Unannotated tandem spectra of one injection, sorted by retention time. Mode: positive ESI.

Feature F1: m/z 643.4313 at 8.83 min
563.3668 | 78
505.3308 | 58
447.2915 | 55
329.1516 | 75
325.1572 | 57
255.1157 | 98
237.1080 | 77
233.1710 | 73
197.0752 | 56
193.0824 | 61
181.0815 | 73
179.1047 | 64
175.1303 | 99
137.0555 | 61
133.0837 | 87
123.0401 | 93
117.0892 | 100
115.0738 | 52

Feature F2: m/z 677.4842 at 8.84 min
677.4814 | 4
675.4323 | 13
675.0967 | 26
674.7639 | 66
674.4303 | 100
674.0930 | 64
329.1556 | 4
255.1170 | 7
233.1728 | 4
175.1306 | 9
157.1206 | 8
137.0565 | 7
123.0400 | 8
117.0897 | 10
115.0750 | 5
108.0842 | 6
99.0791 | 4
87.0438 | 10

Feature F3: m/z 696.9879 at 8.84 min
679.4479 | 56
621.4124 | 53
563.3713 | 45
505.3273 | 67
447.2864 | 78
389.2468 | 65
331.2072 | 40
313.1957 | 29
233.1710 | 30
209.0743 | 37
197.0773 | 33
175.1316 | 96
137.0547 | 39
133.0851 | 29
123.0408 | 50
117.0896 | 100
115.0748 | 30
87.0439 | 28

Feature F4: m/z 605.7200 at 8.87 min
605.7130 | 100
603.4636 | 7
505.3252 | 7
447.2833 | 13
389.2485 | 7
319.1282 | 6
255.1159 | 11
197.0772 | 12
193.0808 | 8
181.0840 | 9
175.1293 | 11
137.0558 | 11
123.0396 | 8
117.0897 | 16
115.0751 | 7
103.0376 | 6
99.0780 | 8
87.0439 | 8

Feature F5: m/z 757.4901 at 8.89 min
757.4905 | 100
737.4606 | 3
728.4876 | 3
679.4150 | 2
505.3258 | 2
505.2979 | 2
447.2896 | 3
447.2505 | 2
389.2446 | 3
389.2137 | 2
197.0779 | 2
186.1224 | 2
175.1311 | 4
157.1208 | 2
123.0406 | 4
117.0899 | 4
117.0530 | 2
115.0738 | 2

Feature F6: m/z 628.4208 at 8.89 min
625.3882 | 79
621.4114 | 44
567.3320 | 49
563.3703 | 55
505.3278 | 61
447.2869 | 67
437.2262 | 43
393.2025 | 50
389.2494 | 100
329.1531 | 74
183.0611 | 45
181.0807 | 45
175.1312 | 58
157.1208 | 41
137.0563 | 59
123.0400 | 69
117.0901 | 92
87.0440 | 39

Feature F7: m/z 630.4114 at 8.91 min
630.4061 | 100
628.6472 | 7
628.3892 | 5
563.3707 | 6
505.3269 | 6
447.2845 | 10
393.2084 | 5
389.2481 | 8
355.0656 | 13
329.1526 | 8
255.1206 | 9
197.0758 | 7
181.0822 | 8
175.1298 | 9
137.0567 | 6
123.0404 | 10
117.0897 | 10
99.0797 | 6

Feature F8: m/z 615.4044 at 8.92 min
615.3955 | 100
563.3613 | 8
505.3279 | 5
447.2896 | 11
393.2055 | 5
389.2477 | 9
355.0644 | 5
349.1775 | 6
329.1536 | 8
237.1082 | 5
197.0776 | 6
195.0998 | 5
181.0818 | 7
175.1293 | 7
137.0555 | 7
123.0406 | 9
117.0905 | 11
115.0746 | 7

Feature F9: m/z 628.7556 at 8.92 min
625.3853 | 28
505.3276 | 20
371.0984 | 21
359.0246 | 22
356.0658 | 34
355.0664 | 100
299.0586 | 43
285.0078 | 44
281.0452 | 24
266.9968 | 25
225.0418 | 30
223.0607 | 60
197.0770 | 21
181.0818 | 22
175.1319 | 20
123.0411 | 32
117.0893 | 29
115.0744 | 20

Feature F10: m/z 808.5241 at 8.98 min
808.5234 | 100
781.4893 | 2
723.4384 | 2
665.4016 | 2
621.4094 | 2
607.3557 | 2
505.3289 | 3
447.2886 | 2
433.2363 | 2
389.2448 | 2
233.1716 | 2
197.0751 | 2
175.1318 | 5
157.1216 | 2
157.1021 | 2
137.0558 | 3
117.0896 | 6
99.0802 | 2

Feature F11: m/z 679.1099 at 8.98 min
679.1034 | 100
676.4262 | 3
505.3334 | 4
447.2823 | 3
389.2476 | 4
329.1560 | 4
233.1710 | 4
197.0770 | 5
181.0821 | 3
177.1112 | 4
175.1316 | 7
157.1206 | 3
133.0843 | 5
123.0410 | 7
117.0903 | 8
115.0744 | 4
99.0797 | 5
89.0584 | 3

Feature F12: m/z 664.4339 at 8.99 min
664.4263 | 100
661.7416 | 3
505.3267 | 3
495.2720 | 3
447.2847 | 5
389.2444 | 5
329.1550 | 4
197.0764 | 5
177.1106 | 3
175.1314 | 5
157.1202 | 3
137.0575 | 3
133.0850 | 6
123.0410 | 6
117.0901 | 8
99.0806 | 3
89.0588 | 4
87.0431 | 4

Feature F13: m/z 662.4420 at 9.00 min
621.4148 | 44
505.3304 | 49
447.2859 | 70
389.2420 | 45
329.1513 | 58
255.1173 | 47
233.1732 | 57
197.0761 | 64
193.0810 | 38
177.1112 | 60
175.1325 | 87
137.0564 | 54
133.0833 | 47
123.0399 | 45
117.0895 | 100
115.0751 | 58
99.0810 | 56
87.0434 | 51

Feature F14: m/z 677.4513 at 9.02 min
674.4279 | 83
674.0932 | 100
673.7543 | 73
655.3789 | 37
563.3712 | 40
513.3068 | 44
505.3274 | 68
447.2877 | 62
389.2448 | 50
255.1165 | 37
233.1714 | 37
175.1322 | 46
157.1214 | 46
137.0560 | 36
133.0848 | 58
123.0401 | 52
117.0892 | 69
99.0803 | 33

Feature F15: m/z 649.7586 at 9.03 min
649.7518 | 100
505.3243 | 4
447.2816 | 6
437.2275 | 4
389.2480 | 6
329.1526 | 5
233.1715 | 5
209.0765 | 4
177.1124 | 5
175.1312 | 7
133.0842 | 6
123.0796 | 4
123.0400 | 8
117.0911 | 7
115.0743 | 5
108.0844 | 4
99.0798 | 5
89.0586 | 4

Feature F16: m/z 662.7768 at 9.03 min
659.7526 | 37
621.4042 | 34
611.3505 | 39
563.3641 | 46
549.3391 | 38
505.3295 | 60
447.2854 | 66
389.2455 | 73
233.1726 | 46
197.0772 | 40
181.0802 | 35
175.1312 | 66
137.0556 | 35
123.0408 | 47
117.0905 | 100
115.0744 | 54
99.0797 | 35
87.0435 | 35

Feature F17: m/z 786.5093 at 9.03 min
786.5102 | 100
784.5294 | 4
784.1949 | 9
783.8591 | 11
783.5238 | 8
737.4551 | 2
621.4025 | 2
563.3404 | 2
505.3314 | 2
447.2819 | 3
389.2459 | 3
389.2096 | 2
233.1730 | 3
197.0769 | 2
186.1197 | 2
175.1309 | 3
123.0401 | 2
117.0895 | 4

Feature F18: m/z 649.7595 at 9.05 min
649.7507 | 100
621.4138 | 4
563.3701 | 3
505.3284 | 4
447.2857 | 6
437.2297 | 3
393.2014 | 4
389.2429 | 5
329.1541 | 3
237.1061 | 3
233.1717 | 4
197.0772 | 3
175.1306 | 7
157.1201 | 3
133.0847 | 6
123.0411 | 6
117.0912 | 6
99.0795 | 4

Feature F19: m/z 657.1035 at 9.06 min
654.4087 | 85
654.1588 | 62
654.0783 | 52
653.9078 | 46
563.3719 | 54
505.3283 | 50
491.2935 | 38
447.2837 | 64
389.2464 | 70
329.1537 | 36
195.0974 | 38
175.1318 | 71
137.0557 | 45
133.0853 | 40
123.0412 | 62
117.0900 | 100
115.0729 | 40
87.0424 | 43

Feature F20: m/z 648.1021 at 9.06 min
645.0743 | 43
644.7375 | 49
563.3646 | 47
505.3273 | 57
451.2464 | 38
447.2870 | 69
393.2037 | 45
389.2467 | 75
382.2178 | 38
329.1549 | 59
181.0812 | 37
175.1319 | 73
137.0554 | 50
133.0851 | 55
123.0401 | 50
117.0900 | 100
115.0744 | 41
99.0789 | 47

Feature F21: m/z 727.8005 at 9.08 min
727.7985 | 100
725.4498 | 2
447.2857 | 2
411.2419 | 2
233.1711 | 2
197.0759 | 3
195.0966 | 2
181.0808 | 2
177.1090 | 2
175.1306 | 3
157.1209 | 3
137.0564 | 2
133.0839 | 5
123.0407 | 5
117.0898 | 5
115.0744 | 3
89.0595 | 4
87.0431 | 2

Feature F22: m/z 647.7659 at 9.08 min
645.4113 | 26
645.0739 | 43
644.7434 | 100
644.4069 | 91
644.0737 | 19
621.4102 | 20
563.3667 | 20
447.2845 | 28
389.2455 | 28
329.1532 | 17
255.1165 | 22
233.1740 | 17
197.0759 | 18
181.0800 | 17
175.1305 | 27
133.0835 | 16
123.0401 | 18
117.0904 | 34

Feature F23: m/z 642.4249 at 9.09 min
639.7324 | 56
639.4019 | 53
620.4009 | 54
563.3656 | 62
505.3285 | 62
447.2860 | 68
393.2036 | 52
389.2455 | 62
329.1548 | 69
255.1186 | 56
237.1063 | 49
197.0751 | 48
175.1309 | 98
133.0852 | 65
123.0406 | 87
117.0899 | 100
115.0744 | 56
99.0805 | 48

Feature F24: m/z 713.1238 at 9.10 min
713.1213 | 100
711.4427 | 2
710.4420 | 2
521.3186 | 2
403.2402 | 2
237.1066 | 2
233.1711 | 2
177.1105 | 3
175.1302 | 4
157.1202 | 2
144.0746 | 2
133.0829 | 5
123.0397 | 2
117.0895 | 6
115.0738 | 3
99.0789 | 3
89.0581 | 2
87.0436 | 3

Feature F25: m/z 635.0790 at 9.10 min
635.0739 | 100
632.3962 | 10
632.1428 | 6
621.4031 | 5
563.3638 | 5
505.3231 | 4
447.2864 | 8
418.2472 | 4
389.2439 | 8
349.1781 | 3
329.1538 | 6
233.1704 | 3
175.1309 | 6
157.1189 | 3
133.0836 | 3
123.0403 | 6
117.0906 | 4
99.0787 | 3

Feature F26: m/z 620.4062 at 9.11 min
620.3986 | 91
558.0073 | 33
540.9984 | 10
539.9967 | 100
477.9822 | 43
475.9852 | 23
455.9794 | 18
447.2864 | 6
415.9690 | 14
413.9706 | 14
393.9645 | 22
389.2435 | 6
351.9544 | 7
331.9487 | 9
289.9384 | 5
269.9317 | 6
175.1303 | 5
117.0898 | 6

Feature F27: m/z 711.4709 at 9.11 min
709.4580 | 35
708.4516 | 34
708.1118 | 70
707.7769 | 30
535.3331 | 34
447.2786 | 31
329.1537 | 37
233.1702 | 38
195.0973 | 33
181.0818 | 31
177.1111 | 43
175.1295 | 68
157.1192 | 34
137.0551 | 47
133.0838 | 82
123.0401 | 42
117.0891 | 100
99.0795 | 48

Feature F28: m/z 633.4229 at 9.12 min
631.8939 | 32
631.4757 | 42
630.3995 | 74
630.0642 | 100
629.7319 | 33
621.4086 | 33
563.3601 | 27
505.3246 | 31
447.2818 | 48
389.2480 | 43
371.2342 | 29
329.1503 | 35
197.0756 | 30
175.1305 | 46
137.0560 | 31
123.0399 | 64
117.0893 | 51
115.0725 | 28

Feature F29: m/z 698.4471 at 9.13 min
698.4450 | 100
695.4279 | 2
447.2800 | 2
393.2060 | 2
391.2256 | 2
237.1053 | 2
209.0735 | 2
177.1086 | 2
175.1303 | 5
157.1184 | 3
137.0561 | 3
133.0844 | 5
123.0406 | 3
117.0892 | 5
115.0730 | 3
99.0796 | 2
89.0588 | 4
87.0430 | 3

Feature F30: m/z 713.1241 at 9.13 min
713.1199 | 100
710.7126 | 4
447.2845 | 3
389.2404 | 4
233.1742 | 3
209.0741 | 3
197.0755 | 3
177.1107 | 3
175.1312 | 7
157.1192 | 3
144.0747 | 3
137.0563 | 3
133.0847 | 6
123.0403 | 4
117.0888 | 8
115.0737 | 5
99.0791 | 4
87.0424 | 3

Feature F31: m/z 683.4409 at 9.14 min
683.4345 | 100
681.4160 | 4
637.3975 | 3
329.1523 | 3
233.1715 | 3
197.1112 | 3
197.0742 | 4
181.0802 | 4
177.1105 | 4
175.1308 | 7
157.1197 | 5
133.0845 | 7
123.0403 | 5
117.0892 | 6
115.0736 | 4
99.0792 | 5
89.0585 | 3
87.0424 | 4

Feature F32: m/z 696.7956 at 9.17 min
693.7684 | 69
693.4359 | 100
693.1024 | 64
563.3677 | 40
505.3239 | 46
447.2829 | 49
389.2441 | 30
233.1691 | 31
197.0757 | 29
175.1293 | 55
157.1191 | 29
144.0753 | 29
133.0846 | 35
123.0399 | 46
117.0898 | 86
115.0733 | 54
99.0796 | 34
87.0435 | 33

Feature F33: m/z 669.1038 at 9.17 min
669.0946 | 100
667.4050 | 3
666.4057 | 4
447.2840 | 3
389.2484 | 3
329.1546 | 3
309.1624 | 3
195.0968 | 3
181.0802 | 3
177.1105 | 4
175.1300 | 6
157.1213 | 3
133.0844 | 6
123.0399 | 4
117.0901 | 7
115.0748 | 4
99.0783 | 4
87.0429 | 4

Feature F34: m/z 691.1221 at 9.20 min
688.9532 | 52
688.7002 | 41
688.4423 | 45
669.0972 | 41
655.3791 | 36
621.4089 | 50
563.3668 | 39
505.3280 | 55
447.2885 | 53
389.2458 | 46
331.2071 | 36
197.0763 | 45
177.1106 | 43
175.1309 | 69
133.0850 | 60
117.0897 | 100
115.0742 | 43
89.0591 | 37

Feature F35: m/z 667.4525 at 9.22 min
664.4260 | 72
664.0921 | 100
663.7567 | 83
625.3754 | 37
621.4108 | 59
563.3702 | 55
505.3280 | 54
498.3093 | 38
447.2873 | 75
393.2073 | 51
389.2495 | 62
233.1749 | 45
175.1319 | 96
157.1206 | 46
133.0861 | 44
123.0422 | 41
117.0908 | 100
99.0805 | 54

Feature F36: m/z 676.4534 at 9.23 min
673.4274 | 56
669.3986 | 43
654.0920 | 48
621.4120 | 48
611.3572 | 48
505.3318 | 60
447.2904 | 84
437.2333 | 49
389.2496 | 66
233.1740 | 47
209.0769 | 45
197.0775 | 46
177.1109 | 44
175.1324 | 87
123.0413 | 49
117.0906 | 100
115.0750 | 55
99.0808 | 53

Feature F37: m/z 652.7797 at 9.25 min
649.7557 | 59
649.4229 | 100
649.0836 | 37
639.3916 | 39
621.4164 | 35
563.3713 | 50
505.3279 | 74
447.2870 | 67
389.2482 | 55
349.1837 | 45
237.1093 | 34
233.1747 | 45
175.1324 | 50
133.0846 | 40
123.0425 | 35
117.0908 | 65
115.0759 | 40
87.0446 | 34

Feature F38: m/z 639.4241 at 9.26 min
639.4190 | 100
636.1539 | 4
635.9026 | 6
621.4148 | 4
563.3766 | 4
505.3323 | 6
447.2906 | 5
389.2488 | 4
349.1830 | 4
233.1744 | 3
209.0799 | 3
175.1318 | 5
157.1224 | 3
133.0862 | 3
123.0408 | 4
117.0910 | 7
115.0753 | 3
99.0810 | 4

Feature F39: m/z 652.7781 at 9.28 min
650.0881 | 18
649.7542 | 74
649.4192 | 100
649.0836 | 55
621.4106 | 21
563.3726 | 26
505.3264 | 40
447.2887 | 48
389.2503 | 38
349.1776 | 18
331.1998 | 19
195.1030 | 18
181.0831 | 19
175.1310 | 30
133.0867 | 23
123.0424 | 27
117.0909 | 55
99.0815 | 17

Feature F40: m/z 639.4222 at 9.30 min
639.4185 | 100
636.1566 | 3
635.9039 | 3
621.4100 | 4
595.3693 | 3
563.3749 | 6
505.3316 | 5
447.2906 | 6
389.2486 | 6
313.1970 | 3
209.0798 | 3
197.0779 | 3
175.1327 | 7
157.1220 | 3
133.0873 | 3
123.0409 | 3
117.0909 | 8
115.0759 | 3

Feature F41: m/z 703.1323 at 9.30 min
703.1252 | 100
699.9680 | 2
653.4037 | 2
447.2848 | 2
393.2101 | 2
389.2422 | 2
233.1745 | 2
197.0786 | 2
177.1116 | 3
175.1327 | 5
157.1215 | 2
133.0858 | 4
123.0404 | 2
117.0903 | 5
115.0758 | 3
99.0795 | 3
89.0600 | 2
87.0439 | 2

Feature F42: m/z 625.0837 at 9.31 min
625.0781 | 13
623.0289 | 19
622.0259 | 100
558.0137 | 4
540.0041 | 12
477.9863 | 5
475.9906 | 3
455.9853 | 3
393.9703 | 3

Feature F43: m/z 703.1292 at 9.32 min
703.1250 | 100
699.9675 | 2
699.7133 | 2
563.3644 | 2
505.3320 | 2
447.2863 | 2
329.1540 | 2
233.1733 | 2
177.1099 | 3
175.1322 | 4
157.1227 | 3
133.0860 | 4
123.0408 | 3
117.0906 | 5
115.0746 | 3
99.0806 | 3
89.0601 | 3
87.0441 | 2

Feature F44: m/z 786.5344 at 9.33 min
786.5334 | 100
784.5370 | 1
784.2008 | 3
783.8650 | 6
783.5345 | 4
737.5007 | 2
679.4524 | 2
621.4153 | 2
563.3741 | 3
505.3316 | 4
447.2913 | 3
389.2476 | 4
233.1746 | 2
186.1227 | 2
175.1319 | 3
157.1219 | 1
157.1022 | 1
117.0905 | 4

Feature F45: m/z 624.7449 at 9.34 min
624.7421 | 6
623.0281 | 17
622.0248 | 100
558.0120 | 4
540.0034 | 11
477.9872 | 4
475.9916 | 2
455.9852 | 2
393.9696 | 3

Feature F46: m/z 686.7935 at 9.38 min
684.1058 | 18
683.7706 | 35
683.6834 | 22
683.4306 | 100
683.1742 | 17
683.0983 | 43
679.4469 | 24
621.4091 | 22
563.3702 | 23
505.3307 | 19
447.2851 | 31
389.2430 | 20
255.1173 | 18
175.1317 | 32
133.0841 | 22
123.0407 | 18
117.0897 | 45
99.0792 | 17

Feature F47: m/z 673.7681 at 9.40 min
673.7628 | 100
672.1646 | 7
671.9166 | 6
621.4000 | 3
563.3588 | 4
505.3175 | 4
447.2787 | 4
389.2401 | 5
329.1490 | 2
233.1695 | 2
175.1293 | 5
137.0547 | 3
133.0827 | 3
123.0388 | 3
117.0887 | 8
115.0729 | 5
99.0779 | 3
87.0425 | 3

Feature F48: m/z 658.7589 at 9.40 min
658.7534 | 100
639.3787 | 3
621.4062 | 3
512.3151 | 3
505.3221 | 4
447.2841 | 5
389.2406 | 4
349.1772 | 3
233.1699 | 3
177.1103 | 3
175.1283 | 6
133.0834 | 4
123.0396 | 4
117.0884 | 7
115.0740 | 3
99.0779 | 5
89.0586 | 3
87.0423 | 3

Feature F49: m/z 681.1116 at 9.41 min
679.4341 | 38
678.7576 | 34
678.4274 | 37
678.0870 | 42
677.6921 | 50
563.3639 | 57
505.3218 | 64
447.2837 | 70
411.2383 | 37
393.2011 | 62
389.2426 | 58
233.1700 | 42
175.1280 | 62
133.0839 | 42
123.0391 | 36
117.0887 | 100
115.0733 | 38
99.0785 | 34

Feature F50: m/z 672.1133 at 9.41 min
669.4200 | 26
669.0864 | 66
668.7538 | 100
668.4190 | 42
621.3980 | 28
563.3604 | 31
505.3188 | 41
447.2784 | 54
389.2422 | 40
349.1754 | 26
233.1699 | 28
181.0795 | 23
175.1290 | 51
123.0395 | 26
117.0884 | 47
115.0726 | 24
99.0786 | 30
87.0426 | 25

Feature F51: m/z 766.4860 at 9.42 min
766.4850 | 100
751.4744 | 1
712.4443 | 1
651.4096 | 1
505.3167 | 1
233.1691 | 2
197.0732 | 2
177.1067 | 2
175.1289 | 5
157.1194 | 3
133.0827 | 4
123.0385 | 2
117.0887 | 6
115.0731 | 2
108.0846 | 1
99.0788 | 3
89.0578 | 2
87.0426 | 2

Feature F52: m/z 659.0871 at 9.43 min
659.0816 | 100
621.3990 | 3
563.3588 | 3
505.3194 | 5
454.2662 | 3
447.2809 | 5
425.2502 | 2
389.2373 | 5
329.1459 | 2
181.0772 | 2
175.1277 | 4
157.1172 | 2
133.0820 | 4
123.0377 | 3
117.0872 | 7
115.0719 | 4
99.0779 | 2
89.0578 | 2

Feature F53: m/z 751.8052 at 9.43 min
751.8025 | 100
697.4242 | 2
447.2604 | 1
393.1985 | 1
389.2326 | 1
233.1658 | 2
177.1063 | 2
175.1271 | 3
166.0847 | 1
157.1176 | 3
144.0723 | 1
133.0816 | 3
123.0383 | 2
117.0874 | 5
115.0720 | 2
99.0777 | 2
89.0569 | 2
87.0412 | 1

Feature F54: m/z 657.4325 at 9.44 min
654.4044 | 79
654.0701 | 100
653.7355 | 40
653.3843 | 33
621.3969 | 32
563.3591 | 54
505.3169 | 48
447.2793 | 73
389.2379 | 57
329.1470 | 40
313.1880 | 39
233.1683 | 49
175.1276 | 99
157.1172 | 42
133.0828 | 51
123.0382 | 42
117.0880 | 100
99.0780 | 56

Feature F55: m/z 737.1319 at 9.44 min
737.1271 | 100
734.4399 | 1
683.4116 | 1
505.3035 | 2
447.2748 | 1
403.2334 | 1
349.1703 | 2
233.1662 | 2
177.1068 | 2
175.1282 | 3
157.1174 | 2
133.0817 | 4
123.0379 | 1
117.0879 | 4
115.0714 | 2
99.0784 | 2
89.0574 | 2
87.0412 | 2

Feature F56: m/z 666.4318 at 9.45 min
666.4295 | 48
663.7433 | 36
663.4139 | 46
621.3949 | 51
563.3536 | 65
505.3196 | 73
465.2552 | 39
447.2752 | 99
418.2425 | 36
407.2173 | 38
389.2376 | 88
349.1749 | 45
233.1687 | 39
175.1279 | 89
157.1163 | 36
123.0388 | 52
117.0877 | 100
115.0722 | 58

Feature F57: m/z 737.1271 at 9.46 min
737.1247 | 100
734.4422 | 1
709.4369 | 1
505.3041 | 1
461.2687 | 1
440.2517 | 1
425.2478 | 1
233.1660 | 1
181.0780 | 1
177.1070 | 3
175.1273 | 3
157.1162 | 2
133.0818 | 3
117.0870 | 5
115.0716 | 2
99.0780 | 2
89.0562 | 2
87.0406 | 2

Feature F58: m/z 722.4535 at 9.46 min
722.4496 | 100
720.4385 | 2
719.9372 | 3
719.7531 | 2
719.6843 | 4
719.4341 | 3
668.4109 | 2
505.3034 | 2
233.1649 | 2
177.1068 | 2
175.1271 | 4
157.1164 | 2
133.0817 | 3
117.0876 | 5
115.0722 | 2
99.0774 | 3
89.0563 | 2
87.0409 | 2

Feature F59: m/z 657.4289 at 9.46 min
654.7398 | 25
654.4025 | 62
654.0707 | 100
653.7371 | 39
653.3894 | 16
621.3940 | 24
563.3507 | 23
505.3147 | 30
447.2762 | 38
389.2386 | 24
329.1470 | 15
181.0786 | 15
175.1265 | 25
157.1158 | 22
123.0375 | 25
117.0865 | 44
115.0715 | 15
87.0414 | 19

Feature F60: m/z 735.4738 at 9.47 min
732.7853 | 30
732.4493 | 80
732.1149 | 100
731.7819 | 67
731.4552 | 16
621.3923 | 15
447.2729 | 15
419.2434 | 16
233.1673 | 18
177.1079 | 15
175.1265 | 39
157.1171 | 23
144.0722 | 17
133.0812 | 39
123.0382 | 15
117.0868 | 63
115.0713 | 28
99.0768 | 30

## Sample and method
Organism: Mus musculus
Instrument: maXis
Preparation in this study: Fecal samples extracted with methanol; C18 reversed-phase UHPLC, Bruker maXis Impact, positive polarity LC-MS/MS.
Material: feces
Method: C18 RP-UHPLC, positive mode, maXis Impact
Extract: methanol
Project: SEED Mouse Fecal
MassIVE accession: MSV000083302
